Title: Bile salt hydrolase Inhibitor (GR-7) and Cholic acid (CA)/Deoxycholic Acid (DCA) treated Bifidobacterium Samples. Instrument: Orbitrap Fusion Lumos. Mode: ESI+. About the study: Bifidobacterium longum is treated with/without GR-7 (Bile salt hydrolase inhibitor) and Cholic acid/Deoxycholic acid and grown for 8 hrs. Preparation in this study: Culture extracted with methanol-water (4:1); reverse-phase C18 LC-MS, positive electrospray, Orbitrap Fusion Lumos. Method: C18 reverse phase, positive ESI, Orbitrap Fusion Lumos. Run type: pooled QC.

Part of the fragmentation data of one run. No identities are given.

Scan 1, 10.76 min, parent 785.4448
<peaks>
98.984  94
125.000  346
172.119  96
207.041  97
785.444  999
</peaks>

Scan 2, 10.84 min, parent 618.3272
<peaks>
96.125  213
149.023  803
235.096  408
253.107  252
321.169  999
327.266  223
379.262  268
421.317  213
469.185  942
555.257  330
572.415  235
591.432  263
618.328  506
</peaks>

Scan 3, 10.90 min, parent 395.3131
<peaks>
64.525  44
65.212  45
109.277  49
142.473  52
146.622  50
159.310  51
178.294  241
178.304  335
184.406  49
193.736  52
317.635  64
395.313  999
</peaks>

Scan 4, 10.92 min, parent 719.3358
<peaks>
161.940  48
162.899  47
357.767  44
371.165  999
406.309  48
410.849  42
526.121  44
719.341  966
</peaks>

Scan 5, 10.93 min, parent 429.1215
<peaks>
80.948  61
83.079  49
87.997  65
135.914  50
205.958  51
273.811  53
274.035  59
345.967  60
371.163  999
</peaks>

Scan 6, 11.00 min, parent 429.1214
<peaks>
79.983  43
80.948  60
84.004  39
87.103  41
371.163  999
429.122  59
</peaks>

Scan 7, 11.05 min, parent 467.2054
<peaks>
84.886  28
88.891  36
90.938  34
95.085  32
126.047  36
144.953  29
198.965  150
238.881  31
242.954  82
251.837  28
311.090  117
355.080  216
446.667  34
467.205  999
</peaks>

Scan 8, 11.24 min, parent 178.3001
<peaks>
81.037  984
103.101  896
114.965  999
134.097  973
</peaks>

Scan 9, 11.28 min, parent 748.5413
<peaks>
85.102  192
87.045  145
89.060  999
133.087  831
164.971  60
177.113  373
221.140  148
265.166  88
273.244  107
381.798  61
506.497  216
591.363  266
731.519  530
748.547  938
</peaks>

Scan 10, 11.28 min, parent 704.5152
<peaks>
85.102  117
87.045  119
89.060  999
117.092  69
133.087  840
177.113  468
221.140  170
265.167  53
273.244  109
283.176  74
547.337  283
596.038  58
687.493  679
704.520  950
</peaks>

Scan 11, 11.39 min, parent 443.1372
<peaks>
133.891  37
135.176  34
385.150  41
385.178  999
385.208  53
443.137  82
</peaks>

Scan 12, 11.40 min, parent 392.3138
<peaks>
63.886  57
67.879  49
85.043  56
158.885  52
160.806  51
264.194  80
351.194  182
392.314  999
</peaks>
